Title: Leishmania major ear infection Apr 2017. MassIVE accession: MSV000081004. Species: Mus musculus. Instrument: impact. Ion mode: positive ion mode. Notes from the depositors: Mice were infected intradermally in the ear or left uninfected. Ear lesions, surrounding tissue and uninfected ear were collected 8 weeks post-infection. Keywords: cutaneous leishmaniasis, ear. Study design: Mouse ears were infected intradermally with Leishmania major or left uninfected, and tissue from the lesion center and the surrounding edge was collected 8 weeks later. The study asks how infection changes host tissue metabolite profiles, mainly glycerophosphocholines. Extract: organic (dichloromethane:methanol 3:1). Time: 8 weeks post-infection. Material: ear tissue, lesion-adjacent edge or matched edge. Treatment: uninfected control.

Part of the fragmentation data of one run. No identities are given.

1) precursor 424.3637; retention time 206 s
86.1032 : 3999
87.1133 : 1999
89.0665 : 3423
125.0080 : 2221
133.0927 : 5156
154.9472 : 2888
184.0781 : 2578
190.9692 : 2044
216.9786 : 3423
257.2453 : 2932
343.1953 : 2800
355.2203 : 2088
407.3372 : 9999
408.3424 : 4311

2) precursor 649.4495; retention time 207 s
81.0780 : 173
86.1032 : 1443
87.1068 : 163
104.1136 : 175
125.0042 : 1493
143.0168 : 133
184.0776 : 6161
185.0794 : 435
649.4498 : 9999

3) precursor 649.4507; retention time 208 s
86.1030 : 2113
125.0052 : 2136
184.0773 : 9286
185.0805 : 493
649.4509 : 9999

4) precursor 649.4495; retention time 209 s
86.1036 : 1588
104.1128 : 366
109.1076 : 150
125.0048 : 1712
184.0372 : 134
184.0773 : 6074
185.0823 : 666
649.4494 : 9999

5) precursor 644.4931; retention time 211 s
86.1027 : 5810
89.0662 : 7138
125.0038 : 2822
133.0891 : 2398
177.1142 : 849
184.0460 : 1015
184.0763 : 9999
216.9941 : 830
228.2184 : 738
243.1229 : 904
247.0872 : 701
461.3195 : 775
507.0238 : 701
644.4997 : 1107

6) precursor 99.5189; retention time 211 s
74.9470 : 499
79.0064 : 698
88.0098 : 1820
88.0305 : 698
92.9564 : 1372
97.0157 : 9999
98.0002 : 698
98.0188 : 623

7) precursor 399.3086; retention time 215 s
84.9630 : 583
86.1041 : 1507
125.0074 : 1152
136.9369 : 555
144.0851 : 498
184.0730 : 740
190.9666 : 939
198.9701 : 612
253.1700 : 540
313.2159 : 654
321.1400 : 540
337.2200 : 583
339.2220 : 754
399.3091 : 9999

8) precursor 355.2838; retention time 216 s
81.0779 : 1811
110.0786 : 1413
154.9457 : 1775
184.0746 : 1196
185.9449 : 1123
190.9710 : 1268
194.9544 : 1449
207.0521 : 1631
239.0765 : 1160
264.0584 : 1377
268.9146 : 1232
271.0814 : 1160
275.9081 : 1522
355.2846 : 9999

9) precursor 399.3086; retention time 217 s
86.1032 : 684
98.9861 : 516
125.0069 : 1239
154.9455 : 761
172.9542 : 632
184.0797 : 477
246.9921 : 413
283.2573 : 464
284.2752 : 490
313.2067 : 1097
337.2061 : 464
339.2305 : 1161
359.2450 : 426
399.3096 : 9999

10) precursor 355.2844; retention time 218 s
93.0745 : 1044
113.1035 : 1010
125.0090 : 1010
131.1707 : 1111
154.9445 : 1616
172.0276 : 1077
190.9655 : 1953
205.9203 : 1346
216.0016 : 1111
229.0726 : 1616
247.0866 : 2524
285.1758 : 1448
318.8940 : 1111
355.2817 : 9999

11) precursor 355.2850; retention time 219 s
85.1087 : 2614
98.9885 : 2298
115.0105 : 1667
154.9440 : 2163
165.0461 : 1487
172.9568 : 2433
183.0282 : 2027
187.0388 : 1577
195.9785 : 1487
248.0977 : 1937
252.9551 : 1442
287.8531 : 1757
306.9714 : 1397
355.2814 : 9999

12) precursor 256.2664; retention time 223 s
83.0945 : 1301
97.1043 : 1260
102.0966 : 2114
116.9826 : 1260
167.0669 : 1341
172.1624 : 1260
174.9977 : 1138
186.9598 : 1301
192.9138 : 1586
193.9212 : 1178
195.9200 : 1178
228.9868 : 1301
252.9507 : 4106
256.2653 : 9999

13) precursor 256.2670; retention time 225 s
96.0945 : 1016
99.0205 : 1250
102.0991 : 937
111.0883 : 1328
114.0979 : 1016
127.9856 : 1055
148.9676 : 1523
153.1341 : 976
158.9860 : 859
190.0120 : 1562
192.9155 : 1328
225.0471 : 1172
252.9585 : 1172
256.2641 : 9999

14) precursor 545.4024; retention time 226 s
81.0773 : 603
86.1026 : 1138
89.0650 : 444
90.0730 : 410
95.0921 : 831
125.0074 : 398
158.0926 : 478
172.9483 : 523
184.0770 : 1160
243.9450 : 410
410.3255 : 478
438.9655 : 489
505.3456 : 535
545.4014 : 9999

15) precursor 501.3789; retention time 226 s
125.8830 : 633
172.9609 : 799
178.9640 : 618
190.9720 : 528
216.9763 : 799
228.9765 : 709
304.9075 : 633
305.1622 : 618
348.8625 : 513
361.2750 : 1146
369.1677 : 543
377.8593 : 603
388.3603 : 543
501.3788 : 9999

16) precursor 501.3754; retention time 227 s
79.0620 : 1086
89.0661 : 370
91.0589 : 691
105.0775 : 617
123.0480 : 407
140.9999 : 407
144.9800 : 432
145.0740 : 395
154.9421 : 593
165.8621 : 407
223.1281 : 420
234.9171 : 531
383.3538 : 420
501.3766 : 9999

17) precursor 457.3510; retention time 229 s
84.0932 : 567
86.1042 : 1756
119.0937 : 991
125.0038 : 595
136.9350 : 2040
144.1131 : 623
154.9479 : 1261
163.0176 : 878
169.1096 : 595
172.9557 : 1445
190.9625 : 1799
279.9488 : 581
284.1232 : 524
457.3524 : 9999

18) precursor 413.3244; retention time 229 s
86.1032 : 5102
104.1104 : 2081
110.9822 : 2326
115.9829 : 2163
154.9464 : 2776
163.0215 : 2204
172.9534 : 2939
184.0792 : 3142
190.9679 : 6083
228.9824 : 4123
337.2059 : 6777
339.2229 : 5185
367.2090 : 2531
413.3235 : 9999

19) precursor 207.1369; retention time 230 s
84.9659 : 9999
85.9637 : 1221
102.9768 : 3032
103.9595 : 630
119.0820 : 512
120.9872 : 1102
124.0321 : 1535
125.0935 : 827
129.0733 : 945
144.0050 : 1535
145.0417 : 1102
149.0898 : 866
159.9774 : 1142
188.9762 : 551

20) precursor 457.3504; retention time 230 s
86.1023 : 2507
95.0957 : 1424
125.0060 : 1155
154.9464 : 1105
172.9549 : 1254
177.9607 : 909
190.9592 : 1793
198.9735 : 1081
227.0755 : 1081
257.9626 : 909
303.2013 : 884
339.2168 : 983
388.2802 : 860
457.3499 : 9999

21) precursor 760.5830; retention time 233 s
86.1034 : 2074
98.9902 : 276
125.0050 : 1971
184.0773 : 9999
185.0804 : 486
760.5888 : 263

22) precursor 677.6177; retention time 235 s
81.0761 : 1677
86.1042 : 1570
95.0910 : 671
99.0581 : 762
104.1118 : 839
109.1090 : 1860
125.0044 : 975
172.9564 : 732
184.0775 : 9999
339.2203 : 762
348.2872 : 716
350.3051 : 9374
351.3106 : 3003
495.4076 : 1494

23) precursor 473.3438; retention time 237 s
95.0904 : 5236
104.1164 : 5236
136.9344 : 9999
144.9839 : 5077
154.9529 : 7301
167.0022 : 5077
197.0872 : 5077
198.9674 : 8097
213.0480 : 5555
216.9812 : 5395
229.0910 : 5077
241.9780 : 7301
351.1372 : 6350
471.3324 : 6191

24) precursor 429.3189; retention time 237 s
86.1028 : 3459
95.0907 : 1422
125.0042 : 1588
154.9487 : 1351
163.0169 : 900
172.9467 : 1114
180.9605 : 2085
184.0732 : 1279
190.9615 : 1185
214.9703 : 995
243.0908 : 1161
311.2942 : 1634
312.2992 : 1516
429.3155 : 9999

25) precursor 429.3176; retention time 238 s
86.1043 : 901
125.0043 : 1432
172.9550 : 1362
180.9647 : 947
184.0684 : 924
190.9672 : 1108
210.9851 : 901
216.9743 : 970
311.2943 : 2009
312.2994 : 1016
339.2198 : 1478
417.8210 : 1293
427.3166 : 993
429.3172 : 9999

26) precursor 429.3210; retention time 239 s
79.0616 : 4561
88.0467 : 4173
118.9308 : 5145
136.9344 : 9318
154.9434 : 9999
162.9549 : 5047
172.9598 : 4851
177.0122 : 4659
190.9646 : 7766
198.9715 : 6504
311.2935 : 5533
339.2198 : 4075
347.2292 : 4757
359.2513 : 4463

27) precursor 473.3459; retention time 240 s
86.1000 : 829
125.0026 : 1916
136.9364 : 1295
154.9485 : 2176
172.9509 : 1166
187.9693 : 803
190.9663 : 2357
216.0017 : 803
226.0299 : 1010
254.9167 : 829
268.1103 : 855
471.3340 : 2228
471.3696 : 1062
473.3453 : 9999

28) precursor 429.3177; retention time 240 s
84.0872 : 1767
86.1030 : 7548
104.1124 : 2048
118.9233 : 2450
136.9344 : 3213
154.9518 : 2088
163.0217 : 1927
172.9529 : 3374
190.9634 : 2690
198.9694 : 2409
216.9816 : 1968
311.2991 : 6987
331.2203 : 1847
429.3204 : 9999

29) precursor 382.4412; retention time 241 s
85.1077 : 1142
86.1049 : 714
104.1155 : 500
118.9307 : 518
136.9382 : 982
154.9494 : 1393
172.9543 : 1982
176.9368 : 518
190.9630 : 821
209.0864 : 536
230.9345 : 589
331.2104 : 947
334.7206 : 661
382.4389 : 9999

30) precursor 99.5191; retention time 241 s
84.9529 : 1036
88.0121 : 7148
89.0096 : 1191
89.9804 : 1658
92.9560 : 1036
95.0119 : 881
95.9528 : 1814
97.0186 : 9999
97.1047 : 1658
98.0115 : 5439

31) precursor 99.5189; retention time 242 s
86.0263 : 681
88.0109 : 2751
88.9952 : 1035
89.0091 : 1172
90.0099 : 518
92.9497 : 790
97.0167 : 9999
97.0514 : 300
98.0129 : 1389

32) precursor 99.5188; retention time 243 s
88.0116 : 6679
89.0096 : 1120
92.9574 : 1120
97.0155 : 9999
98.0131 : 2680

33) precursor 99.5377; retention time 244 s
74.9459 : 1011
86.0125 : 940
88.0126 : 1986
93.9644 : 2021
97.0160 : 9999
98.0072 : 906

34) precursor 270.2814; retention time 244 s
79.0593 : 751
91.0572 : 988
95.0921 : 870
119.0060 : 1067
147.0009 : 948
150.0406 : 1028
154.9445 : 1028
155.0294 : 1106
155.1029 : 1383
184.0700 : 1028
190.9698 : 1106
254.2514 : 948
264.9684 : 1028
270.2789 : 9999

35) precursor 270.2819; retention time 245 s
81.0781 : 1222
120.0971 : 1720
133.9283 : 1312
135.0862 : 1222
167.0117 : 1357
167.0505 : 1312
170.0200 : 1177
174.9927 : 1675
182.0179 : 1765
190.9659 : 1493
198.1135 : 1493
228.2326 : 1720
243.0255 : 1493
270.2837 : 9999

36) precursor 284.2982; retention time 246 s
74.9409 : 1071
84.0530 : 912
96.0910 : 1310
115.9731 : 1111
116.9805 : 1389
130.9915 : 992
172.9586 : 1389
186.1900 : 1031
205.0953 : 1031
212.8768 : 1031
233.0806 : 1190
239.0357 : 1349
242.2493 : 1111
284.2962 : 9999

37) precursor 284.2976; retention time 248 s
83.0943 : 359
88.0826 : 1627
89.0795 : 349
109.1103 : 309
123.9845 : 299
149.0346 : 299
151.0318 : 269
154.9467 : 519
172.1706 : 309
186.1882 : 519
200.1996 : 309
260.9102 : 309
272.7385 : 279
284.2969 : 9999

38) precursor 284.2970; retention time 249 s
81.0817 : 1263
83.0929 : 1053
88.0826 : 3200
96.0931 : 695
97.1081 : 1200
100.1176 : 590
102.1064 : 737
116.1119 : 821
134.9456 : 568
136.9359 : 1242
200.2109 : 695
210.9524 : 779
262.9152 : 632
284.2963 : 9999

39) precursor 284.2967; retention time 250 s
83.0927 : 1445
86.0630 : 482
88.0830 : 1416
95.0908 : 422
102.0969 : 918
110.9909 : 723
116.1136 : 723
133.1104 : 422
190.9727 : 467
214.1703 : 482
215.8841 : 482
223.0471 : 452
247.2505 : 452
284.2958 : 9999

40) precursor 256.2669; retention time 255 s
74.9472 : 550
83.0892 : 650
84.0870 : 1775
136.9351 : 600
158.9354 : 625
159.0822 : 550
174.9100 : 775
192.9129 : 500
192.9956 : 500
234.9355 : 700
240.2695 : 675
252.9504 : 2275
253.9489 : 625
256.2660 : 9999

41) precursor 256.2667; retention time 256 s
81.0737 : 745
84.0900 : 4929
98.1037 : 1633
99.1011 : 888
130.9327 : 1003
174.9016 : 745
191.0665 : 917
210.8801 : 745
234.9460 : 859
239.2588 : 945
242.9463 : 802
252.9505 : 774
253.9487 : 745
256.2657 : 9999

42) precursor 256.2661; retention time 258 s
79.0622 : 615
80.0653 : 549
84.0867 : 2900
97.1079 : 725
126.1343 : 549
136.9344 : 703
172.1051 : 725
175.9677 : 659
201.2092 : 901
216.9247 : 879
238.2481 : 945
246.9967 : 593
252.9500 : 1318
256.2671 : 9999

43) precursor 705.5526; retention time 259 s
81.0769 : 280
86.1031 : 2035
104.1122 : 283
125.0043 : 1149
143.0164 : 342
184.0767 : 9999
185.0820 : 483
703.5777 : 221

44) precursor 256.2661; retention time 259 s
81.0767 : 1022
84.0880 : 2335
85.0852 : 511
92.9564 : 511
93.0752 : 584
97.1132 : 620
116.9976 : 584
166.9950 : 602
183.9175 : 602
194.9610 : 493
198.9164 : 438
238.1853 : 693
238.2541 : 657
256.2650 : 9999

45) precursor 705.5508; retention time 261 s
86.1031 : 1788
104.1146 : 352
125.0051 : 1472
184.0762 : 9999
185.0787 : 355

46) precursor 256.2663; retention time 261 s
79.0614 : 1417
81.0763 : 931
83.0925 : 890
146.1091 : 1174
172.0010 : 769
173.0412 : 1214
201.9329 : 1133
213.0154 : 1012
218.9314 : 1012
221.9997 : 810
234.9355 : 810
234.9478 : 1012
238.2448 : 1133
256.2661 : 9999

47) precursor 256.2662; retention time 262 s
74.9456 : 881
84.0889 : 1062
84.9659 : 674
103.0303 : 570
115.9709 : 725
173.0028 : 699
198.2263 : 570
198.9241 : 648
203.9486 : 1191
216.9294 : 1269
234.9448 : 1787
238.2556 : 1787
252.9487 : 1088
256.2660 : 9999

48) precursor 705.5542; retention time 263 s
86.1037 : 3127
98.9898 : 285
104.1139 : 475
125.0050 : 1948
184.0775 : 9999
185.0801 : 520
186.0802 : 376

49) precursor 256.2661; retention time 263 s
83.0935 : 2107
84.0907 : 2683
88.9586 : 843
112.1181 : 1226
149.0151 : 804
160.9538 : 1034
174.8249 : 1149
176.9430 : 1034
240.1163 : 1609
249.9397 : 1188
251.9107 : 881
252.9614 : 920
253.2317 : 1149
256.2666 : 9999

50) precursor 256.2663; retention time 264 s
84.0869 : 1660
84.9661 : 1494
93.0742 : 996
94.9516 : 830
105.0764 : 1162
158.8865 : 954
177.1685 : 1328
183.9122 : 1286
190.0141 : 830
214.1091 : 871
217.1458 : 954
224.2380 : 871
250.9447 : 913
256.2659 : 9999

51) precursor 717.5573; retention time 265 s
86.1035 : 2744
87.1079 : 265
104.1144 : 359
125.0061 : 2239
184.0776 : 9999
185.0817 : 399

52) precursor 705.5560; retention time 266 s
83.0929 : 214
86.1032 : 2112
98.9916 : 336
104.1138 : 209
125.0054 : 1846
184.0780 : 9999
185.0813 : 528
705.5563 : 273

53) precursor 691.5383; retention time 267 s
86.1033 : 3801
87.1075 : 233
104.1133 : 517
125.0057 : 2529
184.0776 : 9999
185.0809 : 666
691.5337 : 209

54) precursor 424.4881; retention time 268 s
85.1096 : 1311
91.0589 : 922
98.9914 : 971
118.9243 : 1505
125.0067 : 1407
154.9450 : 1650
172.9594 : 1869
180.9598 : 1116
193.0408 : 1019
198.9714 : 2014
216.9839 : 2038
256.3033 : 971
275.9815 : 1116
424.4881 : 9999

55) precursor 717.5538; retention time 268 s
86.1034 : 3015
87.1052 : 228
104.1126 : 360
125.0055 : 2406
184.0772 : 9999
185.0823 : 678

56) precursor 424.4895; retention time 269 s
79.0624 : 1218
83.0931 : 1255
86.1045 : 3283
93.0742 : 1550
154.9457 : 2176
163.0233 : 1844
180.9622 : 1439
190.9657 : 3542
198.9731 : 1550
215.1097 : 1291
261.0040 : 1218
277.0445 : 1218
285.1671 : 1255
424.4911 : 9999

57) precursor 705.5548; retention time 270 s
86.1033 : 3303
104.1134 : 417
125.0050 : 2427
184.0773 : 9999
185.0809 : 596

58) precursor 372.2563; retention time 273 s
86.1033 : 4824
136.9342 : 5073
149.0910 : 2563
154.9499 : 3418
162.9534 : 6884
172.9550 : 2362
180.9607 : 5781
184.0741 : 2512
190.9637 : 2663
198.9716 : 7236
216.9816 : 9999
236.1394 : 2815
250.2543 : 7987
258.0402 : 3466

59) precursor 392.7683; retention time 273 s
79.0629 : 3181
104.1123 : 3181
118.9295 : 4240
136.9358 : 9999
154.9485 : 3852
158.0407 : 5336
162.9527 : 5654
172.9568 : 3781
180.9624 : 6679
190.9666 : 5620
198.9705 : 7773
216.9822 : 7524
250.2571 : 8197
372.2559 : 3994

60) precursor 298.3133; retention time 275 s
84.9666 : 643
87.9701 : 578
118.9258 : 407
156.8935 : 1135
176.9429 : 450
184.8966 : 407
186.2305 : 557
212.9279 : 428
226.0828 : 728
248.9458 : 364
256.2658 : 578
258.2796 : 407
269.1053 : 514
298.3150 : 9999

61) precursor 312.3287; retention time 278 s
79.0642 : 810
86.1027 : 1021
88.0805 : 1291
93.0765 : 1051
103.0589 : 781
108.0536 : 1051
120.0907 : 1321
125.0033 : 751
129.0753 : 991
177.0242 : 1051
200.2089 : 961
208.9370 : 991
232.9578 : 1201
312.3270 : 9999

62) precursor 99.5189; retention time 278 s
74.9450 : 522
79.0057 : 970
79.0255 : 1306
86.0238 : 1493
88.0113 : 3730
88.0317 : 597
97.0168 : 9999
97.0528 : 933
98.0102 : 1493

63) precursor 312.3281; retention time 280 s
88.0831 : 569
109.0881 : 479
116.9883 : 778
159.1241 : 688
163.0959 : 659
211.9291 : 659
213.2477 : 1018
230.1349 : 688
254.8712 : 569
270.2843 : 808
272.9402 : 599
312.3273 : 9999

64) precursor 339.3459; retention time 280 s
79.0603 : 3154
81.0772 : 9999
83.0921 : 2761
86.0660 : 3333
95.0916 : 4444
97.0720 : 2832
97.1064 : 4086
125.1017 : 3764
128.1130 : 2295
135.1203 : 3262
163.1513 : 2723
170.1564 : 2295
321.3215 : 3406
339.3508 : 2438

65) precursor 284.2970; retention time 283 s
84.0877 : 3723
96.0861 : 651
98.1049 : 547
110.1042 : 859
112.0045 : 625
130.0860 : 886
150.9792 : 781
156.0965 : 547
156.9612 : 625
228.9017 : 729
233.8995 : 729
250.2528 : 625
260.9145 : 807
284.2984 : 9999

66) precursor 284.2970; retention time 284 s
83.0762 : 399
83.0919 : 454
84.0886 : 2976
88.0280 : 435
112.1171 : 817
126.9686 : 435
168.9636 : 399
175.9088 : 671
178.8960 : 399
210.2303 : 508
234.9510 : 508
249.1962 : 599
270.9096 : 435
284.2978 : 9999

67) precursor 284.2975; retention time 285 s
79.0600 : 297
83.0927 : 967
84.0874 : 2450
98.1019 : 395
115.9637 : 373
130.9997 : 341
157.1020 : 341
184.2131 : 275
186.1897 : 275
192.1127 : 483
228.8959 : 637
260.9203 : 286
266.2909 : 472
284.2988 : 9999

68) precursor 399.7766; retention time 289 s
86.1038 : 9999
104.1148 : 2964
125.0048 : 4279
136.9355 : 3703
154.9469 : 4443
158.0393 : 2756
162.9522 : 5351
172.9612 : 4609
180.9600 : 8310
184.0752 : 2715
190.9655 : 5927
198.9708 : 7406
216.9830 : 7817
264.2719 : 8476

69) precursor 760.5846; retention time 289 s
86.1033 : 1852
125.0047 : 1567
184.0772 : 9999
185.0799 : 400

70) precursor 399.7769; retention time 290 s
86.1031 : 3759
104.1127 : 3503
118.9251 : 2663
125.0056 : 4563
136.9368 : 3723
162.9516 : 2408
172.9574 : 2372
180.9610 : 3686
184.0730 : 3066
190.9659 : 3029
198.9746 : 7406
216.9836 : 5512
264.2735 : 9999
379.2609 : 2481

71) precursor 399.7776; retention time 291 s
79.0602 : 3000
80.0601 : 4409
86.1037 : 7543
136.9352 : 2954
154.9448 : 4045
162.9497 : 3137
172.9567 : 3591
184.0784 : 3000
190.9677 : 5727
198.9685 : 9999
216.9819 : 9315
252.1464 : 2773
264.2726 : 7773
379.2705 : 5908

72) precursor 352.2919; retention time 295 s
81.0634 : 1484
82.0713 : 1035
86.1042 : 3828
93.0780 : 605
95.0548 : 840
96.0863 : 820
98.8520 : 605
98.9953 : 1133
125.0059 : 8437
179.0554 : 644
184.0781 : 9999
185.0812 : 859
264.2710 : 4648
265.2724 : 1992

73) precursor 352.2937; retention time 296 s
82.0708 : 835
86.0326 : 440
86.1048 : 3725
95.0813 : 655
96.0877 : 530
98.9886 : 745
116.9945 : 361
125.0049 : 4797
179.1819 : 406
184.0774 : 9999
264.2304 : 429
264.2711 : 5248
265.2899 : 361
343.2944 : 530

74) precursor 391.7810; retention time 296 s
93.0756 : 3332
136.9382 : 7177
154.9467 : 3259
162.9454 : 4760
172.9613 : 6264
180.9617 : 6225
184.0808 : 6591
190.9667 : 4065
198.9731 : 5239
216.9802 : 9999
264.2704 : 3589
362.2617 : 6337
362.7715 : 3479
371.2705 : 3808

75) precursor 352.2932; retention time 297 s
79.0624 : 1366
82.0721 : 3337
86.1018 : 4387
91.0598 : 869
96.0885 : 2179
98.9906 : 1379
108.0874 : 745
125.0051 : 7421
126.0083 : 842
184.0769 : 9999
185.0781 : 717
256.2684 : 690
264.2689 : 5087
265.2787 : 1351

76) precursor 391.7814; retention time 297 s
86.1034 : 5497
98.9872 : 2668
104.1119 : 3471
136.9356 : 5947
154.9447 : 5078
162.9504 : 6367
172.9567 : 5209
180.9608 : 5595
184.0774 : 2507
190.9662 : 3086
198.9727 : 9999
216.9806 : 8485
264.2723 : 4050
362.2639 : 7651

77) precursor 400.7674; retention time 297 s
86.1038 : 8251
91.1059 : 1207
104.1132 : 2536
125.0057 : 3645
140.9883 : 1182
158.0137 : 1059
180.9637 : 2020
184.0780 : 9999
198.9685 : 1059
216.9804 : 3669
231.9313 : 1133
258.0030 : 1452
264.2735 : 3523
337.1754 : 1232

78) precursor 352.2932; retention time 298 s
79.0628 : 792
82.0722 : 2644
86.1044 : 6659
93.0779 : 891
95.0724 : 792
96.0869 : 1825
98.9888 : 3381
104.1129 : 1004
125.0040 : 7665
143.0160 : 778
184.0770 : 9999
185.0833 : 877
264.2706 : 6830
265.2724 : 1344

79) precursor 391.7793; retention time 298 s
86.1015 : 4357
104.1133 : 2954
136.9378 : 3672
154.9460 : 8476
172.9568 : 2837
180.9606 : 5942
184.0762 : 5849
190.9653 : 3015
198.9707 : 9999
216.9805 : 6865
264.2704 : 5551
362.2614 : 2986
362.7791 : 2418
371.2640 : 3940

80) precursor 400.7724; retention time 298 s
81.0784 : 1428
86.1033 : 7348
125.0060 : 5820
136.9363 : 2546
143.0376 : 1402
172.9553 : 3064
184.0784 : 9999
185.0790 : 1455
190.9687 : 4182
198.9716 : 2285
199.9366 : 1299
216.9841 : 1559
264.2651 : 2832
365.2251 : 1273

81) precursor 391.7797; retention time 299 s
86.1048 : 4509
104.1134 : 2873
118.9263 : 2363
136.9374 : 6689
154.9473 : 2546
162.9512 : 4873
172.9557 : 4472
180.9595 : 5561
190.9707 : 3564
198.9729 : 9999
216.9801 : 7890
258.0429 : 3017
264.2725 : 4836
371.2700 : 3601

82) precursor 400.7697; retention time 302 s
86.1029 : 6542
91.0589 : 2379
104.1096 : 2379
125.0069 : 1747
136.9368 : 2861
140.9826 : 1525
143.0174 : 1821
169.0137 : 2230
172.9565 : 5390
180.9875 : 1784
184.0770 : 9999
190.9651 : 1859
216.9818 : 3569
389.2555 : 1933

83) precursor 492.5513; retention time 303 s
83.0946 : 1523
85.1087 : 948
86.1021 : 1638
93.0786 : 890
111.1179 : 948
125.0064 : 1178
143.0073 : 948
154.9427 : 862
184.0755 : 1781
242.2846 : 1293
297.2720 : 1092
298.3582 : 1638
462.6544 : 920
492.5489 : 9999

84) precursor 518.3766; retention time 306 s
105.0533 : 608
147.1196 : 1318
148.1219 : 1001
173.0397 : 1977
249.0697 : 9999
250.0803 : 900
305.1323 : 5908
306.1356 : 1888
361.1928 : 6791
362.1967 : 1420
417.2551 : 4309
418.2573 : 1368
473.3203 : 2472
474.3231 : 1052

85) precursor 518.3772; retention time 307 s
91.0621 : 1048
173.0401 : 1979
249.0727 : 9027
250.0724 : 1151
305.1330 : 4294
306.1387 : 1527
361.1529 : 789
361.1948 : 9999
362.1968 : 1319
417.2570 : 3337
418.2549 : 1423
473.3208 : 2846
474.3227 : 634
518.3782 : 763

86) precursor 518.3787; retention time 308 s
83.0918 : 1030
86.1037 : 1192
173.0440 : 2323
184.0825 : 1091
249.0716 : 9452
250.0735 : 1394
305.1338 : 9555
361.1954 : 9999
362.1985 : 2040
380.2889 : 788
417.2628 : 6220
418.2599 : 2384
473.3250 : 3132
474.3180 : 768

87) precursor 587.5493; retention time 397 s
83.0927 : 320
98.0611 : 307
123.0805 : 294
197.1962 : 294
238.2223 : 294
283.2827 : 1495
284.2719 : 280
299.3095 : 267
301.3153 : 360
529.1263 : 267
565.1672 : 347
565.3840 : 294
575.2731 : 240
587.5493 : 9999

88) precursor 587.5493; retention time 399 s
183.0847 : 271
201.1669 : 435
217.1043 : 235
262.2647 : 294
264.2649 : 377
266.2953 : 329
282.2822 : 718
283.2791 : 412
283.3001 : 341
284.2889 : 447
306.1580 : 377
326.2444 : 306
585.7577 : 377
587.5490 : 9999

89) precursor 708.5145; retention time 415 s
184.0774 : 3999
251.0491 : 3999
307.1125 : 2441
327.0790 : 8627
383.1405 : 7211
439.2094 : 8710
440.2096 : 2693
495.2669 : 9999
496.2757 : 3008
551.3338 : 6489
552.3311 : 2961
607.3891 : 6899
608.3893 : 2944
663.4493 : 3337

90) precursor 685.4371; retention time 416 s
82.0727 : 756
184.0752 : 527
250.2555 : 1232
251.0464 : 544
264.2707 : 773
266.2913 : 748
328.0853 : 1011
348.2976 : 671
440.2046 : 858
495.2610 : 552
497.2733 : 603
552.3344 : 552
665.4577 : 756
685.4362 : 9999

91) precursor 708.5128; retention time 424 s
147.1223 : 1723
251.0495 : 2944
327.0800 : 8764
383.1425 : 8236
384.1449 : 1975
439.2043 : 8749
440.2092 : 2086
495.2671 : 9999
496.2702 : 2719
551.3298 : 5175
552.3317 : 1712
607.3889 : 5141
608.3945 : 2324
663.4541 : 2863
